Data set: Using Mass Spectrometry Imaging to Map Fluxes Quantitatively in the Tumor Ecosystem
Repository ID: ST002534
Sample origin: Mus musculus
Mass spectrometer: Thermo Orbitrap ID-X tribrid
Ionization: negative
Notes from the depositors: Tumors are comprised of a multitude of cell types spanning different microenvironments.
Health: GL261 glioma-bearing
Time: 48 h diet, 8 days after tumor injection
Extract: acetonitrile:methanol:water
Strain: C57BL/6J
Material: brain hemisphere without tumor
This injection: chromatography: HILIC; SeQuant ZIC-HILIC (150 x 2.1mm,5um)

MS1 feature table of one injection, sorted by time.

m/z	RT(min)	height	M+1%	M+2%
608.880	8.83	1.8e3	-	-
251.041	8.86	8.2e3	-	-
96.960	8.86	8.2e3	-	-
87.009	8.86	5.2e3	-	-
83.025	8.86	4.8e3	-	-
352.925	8.86	4.5e3	-	-
162.893	8.86	4.2e3	-	-
338.989	8.86	3.8e3	37	-
549.846	8.86	3.2e3	-	-
160.893	8.86	2.8e3	-	-
148.040	8.86	2.8e3	-	-
156.895	8.86	2.6e3	-	-
345.009	8.86	2.6e3	-	-
525.022	8.86	2.2e3	-	-
341.999	8.86	2.2e3	-	-
340.995	8.86	1.7e3	-	-
166.054	8.89	7.0e3	-	-
207.051	8.89	5.2e3	-	-
90.971	8.89	3.5e3	-	-
570.851	8.89	3.4e3	-	-
161.894	8.89	2.6e3	-	-
159.894	8.89	2.5e3	-	-
158.893	8.89	2.3e3	-	-
174.013	8.89	1.8e3	-	-
164.896	8.89	1.8e3	-	-
197.040	8.89	1.7e3	-	-
350.914	8.93	1.9e4	-	-
173.009	8.93	3.7e3	-	-
94.980	8.96	3.0e4	-	-
234.920	8.96	4.6e3	-	-
140.983	8.96	3.3e3	-	-
87.004	8.96	2.1e3	-	-
462.067	8.99	1.6e4	-	-
230.530	8.99	1.3e4	-	-
231.032	8.99	1.2e4	-	-
463.071	8.99	1.2e4	-	-
464.074	8.99	9.2e3	-	-
231.533	8.99	9.2e3	-	-
233.038	8.99	7.9e3	-	-
467.084	8.99	7.9e3	-	-
233.540	8.99	6.9e3	-	-
468.087	8.99	6.8e3	-	-
465.077	8.99	6.1e3	-	-
466.080	8.99	5.5e3	-	-
469.092	8.99	5.2e3	-	-
232.035	8.99	4.9e3	-	-
638.033	8.99	4.6e3	-	-
234.042	8.99	4.5e3	-	-
93.000	8.99	4.5e3	-	-
232.537	8.99	4.4e3	-	-
643.049	8.99	3.9e3	52	46
196.935	8.99	3.8e3	-	-
639.036	8.99	3.3e3	65	53
470.095	8.99	3.3e3	41	-
234.543	8.99	3.2e3	-	-
369.000	8.99	3.0e3	-	-
371.006	8.99	2.0e3	-	-
372.009	8.99	1.9e3	-	-
203.020	8.99	1.8e3	-	-
374.017	8.99	1.8e3	-	-
370.003	8.99	1.8e3	-	-
77.970	8.99	1.6e3	-	-
264.952	9.02	1.8e4	24	17
237.025	9.02	1.2e4	-	-
267.962	9.02	8.4e3	-	-
158.950	9.02	6.7e3	-	-
638.030	9.02	4.3e3	-	-
121.041	9.02	3.5e3	-	-
440.915	9.02	3.3e3	-	-
74.025	9.02	3.0e3	-	-
116.072	9.02	2.3e3	-	-
443.927	9.02	2.1e3	-	-
612.756	9.02	2.0e3	-	-
95.980	9.05	8.2e3	-	-
320.978	9.05	6.1e3	-	-
92.022	9.05	5.9e3	-	-
83.025	9.05	5.4e3	-	-
96.978	9.05	5.3e3	-	-
130.087	9.05	3.8e3	-	-
75.009	9.05	3.6e3	-	-
159.985	9.05	3.6e3	-	-
496.943	9.05	1.9e3	-	-
196.926	9.05	1.9e3	-	-
125.900	9.05	1.9e3	-	-
147.030	9.05	1.9e3	-	-
112.986	9.08	1.3e4	-	-
585.047	9.08	3.7e3	54	37
163.025	9.08	3.1e3	-	-
142.051	9.08	1.9e3	-	-
78.967	9.08	1.8e3	-	-
133.033	9.08	1.8e3	-	-
629.986	9.12	5.5e3	-	-
99.926	9.12	4.7e3	-	-
75.962	9.12	4.6e3	-	-
105.936	9.12	4.6e3	-	-
98.025	9.12	4.5e3	-	-
454.021	9.12	4.5e3	-	-
129.019	9.12	4.2e3	-	-
579.027	9.12	3.5e3	46	-
179.029	9.12	3.0e3	-	-
80.965	9.12	2.9e3	-	-
177.023	9.12	2.9e3	-	-
134.036	9.12	2.6e3	-	-
179.056	9.12	2.2e3	-	-
178.026	9.12	2.1e3	-	-
132.029	9.12	2.1e3	-	-
116.035	9.12	1.9e3	-	-
653.929	9.12	1.8e3	-	-
126.905	9.15	1.1e4	-	-
157.949	9.15	6.7e3	-	-
237.008	9.15	6.0e3	-	-
100.986	9.15	5.8e3	-	-
78.961	9.15	4.1e3	-	-
75.009	9.15	3.6e3	-	-
278.057	9.15	2.8e3	-	-
476.002	9.15	2.7e3	-	-
326.845	9.15	2.7e3	-	-
156.953	9.15	2.6e3	-	-
93.009	9.15	2.3e3	-	-
305.876	9.15	2.1e3	-	-
78.962	9.15	2.0e3	-	-
103.043	9.15	1.7e3	-	-
194.906	9.18	1.8e4	-	-
521.984	9.18	5.4e3	18	-
85.030	9.18	4.8e3	-	-
116.927	9.18	4.6e3	-	-
117.929	9.21	4.2e3	-	-
154.947	9.21	2.7e3	-	-
172.958	9.21	2.2e3	-	-
114.934	9.21	2.1e3	-	-
93.001	9.24	3.1e4	-	-
338.989	9.24	1.4e4	-	-
90.971	9.24	6.4e3	-	-
123.902	9.24	6.2e3	-	-
168.991	9.24	4.3e3	-	-
144.975	9.24	2.9e3	-	-
514.952	9.24	2.1e3	-	-
129.019	9.24	2.1e3	-	-
77.970	9.24	1.9e3	-	-
74.025	9.24	1.9e3	-	-
158.950	9.27	6.2e3	-	-
194.030	9.27	5.5e3	-	-
91.031	9.27	4.7e3	-	-
133.014	9.31	7.5e3	-	-
123.902	9.34	6.7e3	-	-
231.015	9.34	2.0e3	-	-
106.965	9.34	1.8e3	-	-
93.019	9.37	5.3e3	-	-
550.833	9.37	4.5e3	21	-
570.850	9.37	4.4e3	-	-
92.025	9.37	3.1e3	-	-
125.900	9.37	2.8e3	-	-
527.889	9.37	1.8e3	-	-
94.980	9.40	3.0e4	-	-
90.971	9.40	5.1e3	-	-
74.025	9.40	2.6e3	-	-
107.934	9.40	2.0e3	-	-
75.009	9.43	3.7e3	-	-
100.986	9.47	6.2e3	-	-
125.900	9.47	3.3e3	-	-
74.991	9.47	2.3e3	-	-
142.051	9.47	2.3e3	-	-
93.001	9.50	3.4e4	-	-
88.040	9.50	6.8e3	-	-
234.920	9.50	6.5e3	-	-
87.009	9.50	4.9e3	-	-
272.934	9.50	4.7e3	-	-
608.883	9.50	3.8e3	-	-
724.830	9.50	3.5e3	-	-
272.888	9.50	2.4e3	-	-
124.040	9.50	2.0e3	-	-
637.830	9.50	1.9e3	-	-
334.849	9.50	1.8e3	-	-
358.906	9.50	1.8e3	-	-
538.859	9.50	1.7e3	-	-
174.988	9.53	8.9e3	-	-
550.831	9.53	6.9e3	-	-
138.935	9.53	6.5e3	-	-
549.849	9.53	5.7e3	-	-
570.848	9.53	5.3e3	-	-
102.056	9.53	4.2e3	-	-
726.797	9.53	3.9e3	-	-
148.040	9.53	3.0e3	-	-
274.877	9.53	2.7e3	-	-
461.866	9.53	2.6e3	-	-
215.937	9.53	2.6e3	-	-
173.009	9.53	2.4e3	-	-
87.003	9.53	2.4e3	-	-
584.939	9.53	1.9e3	-	-
135.045	9.53	1.9e3	-	-
570.823	9.53	1.8e3	-	-
436.841	9.53	1.7e3	-	-
748.772	9.53	1.7e3	-	-
92.035	9.56	2.6e4	-	-
166.054	9.56	7.1e3	-	-
105.936	9.56	4.9e3	-	-
121.041	9.56	3.7e3	-	-
88.988	9.56	3.5e3	-	-
256.872	9.56	2.7e3	-	-
77.970	9.56	2.3e3	-	-
